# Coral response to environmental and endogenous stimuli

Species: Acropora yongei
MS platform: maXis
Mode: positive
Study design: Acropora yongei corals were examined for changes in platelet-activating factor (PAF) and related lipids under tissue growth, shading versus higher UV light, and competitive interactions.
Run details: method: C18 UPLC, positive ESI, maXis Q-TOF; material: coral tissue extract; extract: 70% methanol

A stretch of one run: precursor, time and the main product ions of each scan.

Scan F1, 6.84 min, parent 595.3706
125.096 100
593.308 95
324.902 94
563.223 88
534.247 84
465.349 82
106.951 79
418.879 79
420.167 78
122.036 76
422.303 76
363.155 73
465.228 73
243.953 72

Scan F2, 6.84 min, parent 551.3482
551.351 100
184.073 22
463.264 12
407.270 11
355.246 11
189.988 10
319.195 10
486.144 10
237.061 10
351.202 10
315.232 9
369.191 9
121.097 9
461.256 9

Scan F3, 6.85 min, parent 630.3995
571.336 100
447.341 38
630.404 37
572.341 30
363.212 11
573.351 9
224.104 8
574.361 8
103.038 8
573.404 8
300.298 7
146.983 7
365.217 7
290.190 6

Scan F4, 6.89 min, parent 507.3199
507.327 100
308.890 18
447.307 17
366.184 16
123.036 14
505.306 14
119.084 14
464.336 14
211.101 13
371.167 13
200.949 12
335.181 12
293.140 11
449.296 11

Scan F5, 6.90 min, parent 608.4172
184.071 100
186.074 14
125.003 14
185.067 13
294.078 13
214.964 12
270.981 12
521.190 11
355.215 10
606.404 10
397.236 10
342.334 10
295.160 10
200.968 10

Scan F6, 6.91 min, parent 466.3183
294.315 100
295.316 29
312.325 24
392.292 8
313.330 7
296.318 5
155.012 4

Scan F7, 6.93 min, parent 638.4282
184.072 100
373.233 52
485.211 21
367.251 19
526.261 19
371.214 18
254.937 18
356.905 17
336.096 16
159.083 15
399.273 15
257.157 15
374.246 14
488.305 14

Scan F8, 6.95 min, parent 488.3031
445.268 100
176.992 43
446.271 30
120.965 13
365.304 10
195.002 10
447.271 9
427.257 8
146.000 7
158.985 6
140.022 5
311.797 4
234.141 4
177.996 4

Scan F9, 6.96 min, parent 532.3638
473.297 100
474.304 27
104.107 20
532.363 10
147.002 7
475.297 6
473.447 6
291.130 6
201.056 5
486.254 5
314.777 5
529.353 5
226.892 4
327.254 4

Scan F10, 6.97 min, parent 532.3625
473.300 100
474.307 38
228.075 12
349.880 12
146.982 10
174.956 9
104.107 9
371.178 9
294.314 9
472.299 7
304.093 7
471.276 7
328.907 7
474.230 7

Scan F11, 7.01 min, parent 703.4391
399.251 100
327.190 96
400.255 31
328.200 22
184.072 22
401.238 19
526.320 14
597.656 14
323.144 12
377.146 12
327.226 12
519.204 12
107.966 11
402.973 11

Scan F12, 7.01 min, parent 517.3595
355.162 100
289.147 99
244.050 70
131.085 68
149.015 60
354.658 58
171.115 55
281.069 54
464.333 53
399.251 50
226.956 49
443.130 49
199.061 48
228.046 48

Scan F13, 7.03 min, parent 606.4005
184.074 100
405.289 11
262.102 10
179.145 9
328.179 9
349.270 8
492.846 8
125.098 8
353.190 8
606.409 8
301.133 8
335.123 8
375.289 8
423.327 8

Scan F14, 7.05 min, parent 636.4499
184.073 100
369.199 18
303.194 18
185.078 16
355.229 12
304.256 12
301.074 11
158.965 10
326.824 10
327.951 10
467.816 10
290.166 9
350.893 9
333.252 9

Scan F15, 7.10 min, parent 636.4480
184.073 100
185.079 21
355.221 14
636.458 11
331.224 7
120.970 7
307.153 6
481.260 6
235.175 6
295.948 6
619.462 6
303.240 6
305.104 6
109.065 6

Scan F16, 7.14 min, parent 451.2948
433.293 100
415.284 45
434.294 37
400.257 33
332.197 33
251.161 29
333.202 26
357.208 19
147.040 18
204.117 18
416.286 17
385.168 16
401.264 13
157.866 12

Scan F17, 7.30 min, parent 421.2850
403.283 100
149.024 18
303.126 16
289.130 15
385.274 15
169.028 14
415.181 14
123.045 13
404.289 13
404.408 13
150.139 13
184.074 13
363.276 13
418.276 13

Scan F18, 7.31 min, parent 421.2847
403.280 100
149.019 24
332.191 24
148.051 18
132.084 17
404.286 17
353.204 15
385.267 15
106.072 15
388.264 15
405.290 15
399.250 14
279.157 14
184.071 13

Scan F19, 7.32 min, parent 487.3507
367.194 100
403.281 40
434.848 38
198.929 33
445.294 30
288.934 29
353.197 28
285.110 27
165.090 27
385.196 26
423.257 25
214.917 24
385.079 23
235.141 22

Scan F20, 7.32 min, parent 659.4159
353.208 100
615.831 24
329.212 24
436.065 16
438.921 15
304.923 15
476.830 15
322.900 15
419.315 14
545.042 14
598.341 14
483.835 13
354.209 13
636.161 12

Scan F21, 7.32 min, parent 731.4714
353.206 100
403.279 56
401.264 45
354.212 18
404.281 16
402.256 14
399.204 13
395.897 11
356.916 11
531.826 10
220.928 10
389.874 10
399.270 10
399.083 9

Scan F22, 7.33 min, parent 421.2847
403.282 100
332.202 30
304.920 16
385.278 16
404.281 15
333.196 12
107.964 12
125.990 12
189.163 12
217.114 11
237.126 11
385.329 11
147.036 11
295.052 11

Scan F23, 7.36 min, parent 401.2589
399.304 100
177.063 10
159.121 9
129.015 9
143.079 9
192.112 8
195.102 8
283.199 8
302.188 8
123.118 8
161.088 8
226.956 7
293.154 7
135.003 7

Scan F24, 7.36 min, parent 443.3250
297.299 100
363.277 91
348.174 84
223.025 77
336.881 77
232.931 76
216.077 74
436.132 74
277.116 70
405.198 69
257.062 66
415.303 66
153.126 63
200.981 63

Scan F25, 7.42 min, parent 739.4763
381.237 100
382.242 34
401.264 20
262.918 19
402.265 17
384.243 14
243.251 13
385.229 13
592.751 13
123.081 13
736.519 13
351.169 12
398.897 12
407.199 12

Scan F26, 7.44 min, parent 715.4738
381.241 100
357.243 67
382.241 59
358.237 27
184.076 25
383.164 18
381.308 17
442.903 17
407.335 16
372.910 15
304.913 15
181.081 14
388.296 14
516.196 14

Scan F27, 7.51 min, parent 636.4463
184.074 100
185.070 21
397.289 18
392.255 16
292.174 15
449.284 15
173.128 15
223.093 15
619.457 15
309.171 15
595.240 14
405.218 14
358.141 13
375.254 13

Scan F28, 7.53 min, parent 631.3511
211.146 100
125.096 55
223.145 49
181.120 46
255.100 43
311.166 41
149.093 39
553.331 38
145.099 37
185.125 37
159.115 36
131.082 36
121.103 35
107.087 35

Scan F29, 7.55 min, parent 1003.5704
373.233 100
164.081 18
215.137 13
374.242 13
193.085 12
226.944 12
653.340 10
245.112 9
355.221 9
654.346 8
356.226 8
374.298 7
181.083 7
158.968 7

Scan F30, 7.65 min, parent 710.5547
355.223 100
378.333 60
379.224 55
380.224 30
356.229 27
379.329 18
443.812 14
237.165 14
351.867 14
649.372 14
217.090 12
184.071 11
546.897 11
216.926 11

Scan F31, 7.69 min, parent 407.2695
295.148 100
281.170 53
296.154 49
123.085 36
149.022 35
158.963 33
110.107 28
105.072 26
147.118 26
165.086 24
185.129 24
236.128 24
270.916 24
393.249 23

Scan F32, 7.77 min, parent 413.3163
109.102 100
191.026 93
353.193 91
343.204 87
253.073 86
278.256 86
189.084 72
228.048 72
368.194 72
131.007 65
338.212 65
361.246 65
403.220 64
133.067 61

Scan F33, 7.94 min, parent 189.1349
149.121 100
106.902 17
140.029 16
171.097 15
118.970 13
93.068 12
95.087 12
131.961 12
135.098 12
134.092 10
149.934 10
129.021 8
171.035 8
150.124 8

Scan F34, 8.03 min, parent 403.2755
385.271 100
386.274 21
179.140 18
403.281 17
363.290 16
387.273 15
364.301 11
153.074 7
273.148 7
171.118 7
127.112 6
332.271 6
109.030 6
122.036 6

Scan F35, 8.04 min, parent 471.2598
385.270 100
403.278 54
386.272 30
200.953 23
385.087 20
199.044 17
471.262 15
326.872 15
200.065 15
107.974 13
149.000 13
158.963 13
395.359 12
265.957 12

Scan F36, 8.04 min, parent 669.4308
403.279 100
404.287 28
226.951 23
289.195 20
289.154 18
107.968 17
158.958 16
667.354 16
405.342 16
221.944 16
386.277 15
585.289 15
669.432 15
291.127 14

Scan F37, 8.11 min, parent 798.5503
184.073 100
277.172 19
530.354 17
795.602 16
354.905 16
782.593 16
226.952 15
230.199 15
200.958 15
374.715 14
157.062 14
684.860 14
362.917 13
600.763 13

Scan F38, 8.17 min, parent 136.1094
121.088 100
120.079 29
122.094 29
106.066 28
134.093 28
136.113 25
113.844 17
108.082 16
91.052 15
105.068 15
122.928 13
121.108 12
120.990 11
107.073 11

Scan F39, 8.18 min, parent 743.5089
383.254 100
200.955 21
158.968 16
386.267 15
362.926 15
384.257 12
156.185 12
236.930 11
274.106 10
226.948 10
410.116 10
375.273 9
394.884 9
202.071 9

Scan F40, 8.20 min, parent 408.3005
250.177 100
251.177 38
266.171 34
150.090 30
192.137 28
178.120 28
136.076 27
164.106 23
137.079 17
108.042 15
278.199 15
334.202 15
94.023 15
193.142 14

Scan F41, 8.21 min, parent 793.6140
221.175 100
250.177 81
266.171 30
226.950 29
222.176 24
251.178 15
362.308 14
184.073 11
408.305 11
252.184 10
409.304 9
406.295 9
206.123 9
186.080 9

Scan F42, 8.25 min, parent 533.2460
515.246 100
516.250 43
239.159 25
374.819 25
151.072 24
350.167 24
515.054 23
518.232 23
505.291 23
515.383 22
150.127 22
511.532 22
194.938 21
340.195 21

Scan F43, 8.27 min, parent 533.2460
533.252 100
515.244 80
517.248 31
516.242 26
470.355 21
200.947 19
313.856 18
531.384 18
405.839 18
515.302 18
289.144 16
420.167 16
530.359 16
226.953 16

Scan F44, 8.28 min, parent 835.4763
429.296 100
832.602 60
226.946 59
833.502 50
186.069 46
570.834 46
833.590 45
459.218 42
812.157 42
216.926 41
572.504 41
831.560 41
430.930 40
411.175 39

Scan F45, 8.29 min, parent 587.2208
543.244 100
437.184 53
483.222 48
184.079 46
262.928 45
467.214 45
505.375 44
151.074 43
486.338 43
527.398 43
158.960 36
288.927 36
339.223 36
381.284 34

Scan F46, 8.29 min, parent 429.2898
411.287 100
158.967 50
226.949 26
427.339 26
412.289 22
427.270 18
257.093 18
199.024 17
345.279 17
373.252 17
427.237 16
249.077 16
162.985 16
149.985 15

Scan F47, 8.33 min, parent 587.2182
120.990 100
483.214 81
107.970 77
306.228 73
245.978 72
544.250 72
585.381 67
516.319 66
247.923 65
293.158 65
545.238 65
477.265 63
511.231 62
529.397 62

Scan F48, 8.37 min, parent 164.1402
135.106 100
134.096 62
164.143 37
149.120 32
147.087 30
148.114 21
136.110 19
120.081 18
118.064 18
121.106 17
133.084 15
121.086 14
94.065 14
115.054 13

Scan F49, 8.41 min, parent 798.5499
184.073 100
780.552 15
185.078 12
781.575 6
104.105 5
360.256 4

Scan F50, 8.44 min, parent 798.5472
184.073 100
780.544 9
226.951 7
186.087 7
796.573 5
367.923 5
598.847 4
176.150 4
210.119 4
278.891 4
360.256 4
781.566 4

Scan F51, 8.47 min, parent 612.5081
298.208 100
297.202 96
239.231 69
275.264 55
389.033 55
174.127 44
355.220 43
356.252 43
270.196 42
135.003 38
348.244 38
177.160 37
609.388 37
381.300 36

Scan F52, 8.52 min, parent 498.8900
226.950 100
158.961 57
362.921 20
227.954 17
352.110 14
107.966 13
307.124 12
179.110 12
106.953 11
431.328 11
404.905 11
209.070 10
235.129 10
294.932 10

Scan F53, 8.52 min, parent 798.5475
184.075 100
796.542 13
185.078 11
226.949 10
322.286 9
423.192 7
443.167 7
242.925 7
651.858 7
430.915 7
368.179 6
437.908 6
524.828 6
334.963 6

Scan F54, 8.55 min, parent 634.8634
226.951 100
158.962 16
242.148 15
135.121 14
294.970 13
534.851 13
577.443 13
572.495 13
285.223 12
362.920 12
362.947 12
522.350 12
327.152 11
484.374 11

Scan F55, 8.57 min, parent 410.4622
237.114 100
276.163 93
140.961 91
214.113 91
171.029 84
193.092 84
408.336 79
275.118 75
406.191 75
154.120 71
183.103 71
301.147 66
294.180 55
408.823 54

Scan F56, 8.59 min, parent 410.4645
410.469 100
304.051 12
371.148 10
201.045 10
376.291 10
406.448 9
270.304 9
275.039 9
335.130 9
166.171 8
214.254 7
177.123 7
329.070 6
186.227 4

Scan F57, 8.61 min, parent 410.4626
250.181 100
149.138 90
184.078 78
186.219 77
206.128 77
158.191 71
296.153 65
139.033 64
406.986 56
281.192 55
407.721 55
242.280 53
189.010 51
348.716 27

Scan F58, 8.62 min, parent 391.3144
179.143 100
123.078 32
180.149 19
147.113 18
129.028 17
184.068 17
389.276 17
109.065 16
323.254 15
165.159 15
359.293 14
123.120 14
221.114 14
331.304 14

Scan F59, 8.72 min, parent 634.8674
226.950 100
294.941 30
598.391 19
336.258 17
243.146 16
215.093 15
632.453 15
353.310 14
158.966 14
184.069 14
287.033 13
598.902 13
304.250 12
311.282 12

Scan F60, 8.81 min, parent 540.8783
200.952 100
226.955 23
277.142 18
378.921 18
268.863 17
443.205 16
357.180 14
317.874 14
339.043 13
195.099 13
197.981 13
234.924 13
167.068 12
537.643 12

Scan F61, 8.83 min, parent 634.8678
226.951 100
158.966 20
349.280 17
566.642 16
211.043 15
165.162 15
490.449 15
362.923 14
319.273 13
347.219 13
598.890 13
305.124 13
350.382 12
322.217 11

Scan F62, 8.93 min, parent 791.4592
791.466 100
789.563 45
226.949 30
184.073 24
729.493 19
282.285 19
463.293 15
788.545 15
515.265 15
605.482 15
200.954 14
362.928 14
464.895 14
400.959 13

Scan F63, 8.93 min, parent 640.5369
297.204 100
177.159 56
301.203 39
175.151 38
296.222 38
604.403 37
607.897 36
638.529 36
340.350 35
488.914 34
279.124 33
301.994 33
144.103 32
267.264 31

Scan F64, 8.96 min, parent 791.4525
788.565 100
729.477 75
789.567 49
226.950 48
730.497 48
583.510 40
329.238 39
731.505 38
605.497 36
185.078 34
265.958 33
788.704 33
399.236 32
465.219 31

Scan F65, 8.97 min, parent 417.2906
385.273 100
386.277 36
151.124 17
144.102 14
150.129 14
362.220 14
386.933 14
119.085 13
158.963 12
210.931 12
272.022 12
363.293 11
355.375 11
387.283 10

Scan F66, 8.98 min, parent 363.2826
179.143 100
180.146 26
123.079 20
165.170 10
158.964 8
109.065 8
331.275 7
90.978 7
133.102 7
307.231 6
105.069 6
303.286 5
188.158 5
117.082 5

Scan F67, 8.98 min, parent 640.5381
226.950 100
297.204 92
127.141 57
227.944 55
123.113 52
294.868 52
630.408 51
200.949 50
249.154 50
298.211 50
151.146 47
299.213 46
195.177 45
385.236 44

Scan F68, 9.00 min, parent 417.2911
385.271 100
417.297 38
363.289 26
386.279 21
282.081 8
307.223 7
101.102 7
365.305 7
244.162 6
387.294 6
276.202 6
112.085 6
369.249 6
415.408 6

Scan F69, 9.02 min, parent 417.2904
385.269 100
363.292 46
386.277 37
387.284 30
263.209 13
150.127 13
245.039 12
372.211 12
310.916 12
331.254 11
180.142 10
388.292 10
307.224 9
349.177 9

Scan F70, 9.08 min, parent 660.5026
518.490 100
500.484 68
262.250 56
519.493 52
501.481 32
583.904 18
320.884 18
520.502 17
280.269 16
253.121 15
233.919 15
264.257 15
174.953 14
226.954 14

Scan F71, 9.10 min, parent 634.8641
226.950 100
362.927 26
158.966 25
294.938 19
240.019 15
359.302 14
280.929 13
438.496 13
363.213 12
199.070 12
295.945 12
407.308 11
561.851 11
373.945 11

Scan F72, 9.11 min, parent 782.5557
184.074 100
764.555 17
765.558 15
185.077 12
226.951 7
158.963 5
442.883 4
767.602 4
162.095 4
764.658 4

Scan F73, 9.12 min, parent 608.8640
200.950 100
226.951 30
336.927 21
129.993 16
199.820 16
270.978 14
93.072 14
201.959 14
404.910 13
378.899 13
197.972 13
329.244 13
165.162 12
606.882 12

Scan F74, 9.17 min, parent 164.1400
135.105 100
134.097 63
148.113 55
164.141 48
136.107 47
121.084 43
149.119 34
120.081 27
132.105 23
119.065 20
134.128 17
131.075 17
162.107 16
149.144 15

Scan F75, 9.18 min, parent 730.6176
393.298 100
394.298 23
395.306 10
320.873 8
492.135 5
627.492 5
360.324 5
329.251 5
378.914 5
264.929 5
357.241 5
365.134 5
658.924 5
158.963 4

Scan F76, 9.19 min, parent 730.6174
393.297 100
394.299 23
226.952 12
158.968 11
395.312 8
288.910 8
360.311 7
362.943 7
363.303 7
366.897 7
338.201 7
727.392 7
392.968 7
363.213 6

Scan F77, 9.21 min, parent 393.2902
149.024 100
281.165 42
374.222 23
186.885 21
95.085 21
350.275 20
226.950 19
327.171 13
391.156 13
391.310 13
195.965 12
282.181 12
159.883 11
179.140 6

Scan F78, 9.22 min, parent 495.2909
158.962 100
226.952 74
249.078 38
90.976 37
441.209 23
342.302 20
407.304 20
247.059 20
455.898 20
493.470 19
451.164 18
493.324 18
222.980 18
493.288 18

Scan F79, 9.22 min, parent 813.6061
443.314 100
444.314 28
184.072 18
404.917 10
472.892 10
445.317 9
336.928 9
757.512 7
294.940 5
370.045 5
323.778 5
430.910 5
515.895 5
200.948 5

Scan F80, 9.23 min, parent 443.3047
411.285 100
412.294 35
179.145 22
413.295 19
267.124 16
339.286 16
230.055 15
218.063 15
293.165 12
325.284 12
390.319 12
226.959 12
441.340 12
411.989 11

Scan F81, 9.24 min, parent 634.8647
226.952 100
158.967 34
227.954 22
225.738 14
631.478 11
632.483 10
366.894 10
341.276 9
393.293 9
90.979 9
261.111 9
294.940 8
263.157 8
228.955 8

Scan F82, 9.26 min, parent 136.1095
121.089 100
120.082 61
136.113 44
106.065 36
122.091 27
134.097 24
91.054 16
107.087 8
103.057 8
93.072 8
96.083 8
94.066 7
133.079 7
124.079 6

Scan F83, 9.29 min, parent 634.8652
226.951 100
158.967 25
333.242 16
187.147 13
131.092 12
362.928 11
221.086 11
228.958 10
363.923 10
354.977 10
137.146 9
323.159 9
587.425 9
294.938 9

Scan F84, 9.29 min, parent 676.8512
200.952 100
336.923 54
226.952 30
310.934 22
448.252 18
521.852 17
339.246 16
404.909 16
404.931 16
582.884 16
393.293 16
514.495 16
337.211 15
618.478 15

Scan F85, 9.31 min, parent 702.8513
226.951 100
430.914 33
362.925 20
227.954 17
158.966 14
431.920 11
372.158 11
430.965 11
223.090 10
150.127 10
259.926 10
397.225 10
323.133 10
699.437 10

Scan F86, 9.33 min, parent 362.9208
158.963 100
272.879 23
361.223 23
135.098 22
205.158 21
316.124 21
90.972 21
361.175 20
361.264 15
158.993 10
179.145 9
180.183 8
205.780 7

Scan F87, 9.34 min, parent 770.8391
226.951 100
362.925 50
430.912 34
184.073 32
294.939 20
566.888 14
137.052 13
185.080 13
702.155 12
158.958 12
357.979 11
430.853 11
379.922 10
378.829 10

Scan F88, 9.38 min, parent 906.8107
430.914 100
226.952 38
498.898 32
566.886 23
185.115 20
158.958 17
838.825 17
362.931 15
395.894 15
777.791 15
352.897 14
294.936 14
634.787 14
838.779 13

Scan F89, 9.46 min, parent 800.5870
226.953 100
472.897 61
668.867 54
498.911 53
184.078 48
446.875 48
160.044 46
514.914 45
322.872 43
420.886 43
796.532 43
462.872 42
194.117 41
337.931 41

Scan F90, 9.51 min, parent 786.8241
226.951 100
378.912 58
446.897 44
729.488 41
243.945 33
158.960 31
514.887 27
294.930 24
379.921 24
430.913 24
336.930 24
242.918 22
395.905 22
730.508 21

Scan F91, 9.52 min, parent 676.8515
200.953 100
336.927 77
268.936 24
294.938 22
265.964 22
158.963 21
404.918 19
512.973 16
467.545 16
107.966 15
435.027 15
430.928 14
337.122 14
293.133 13
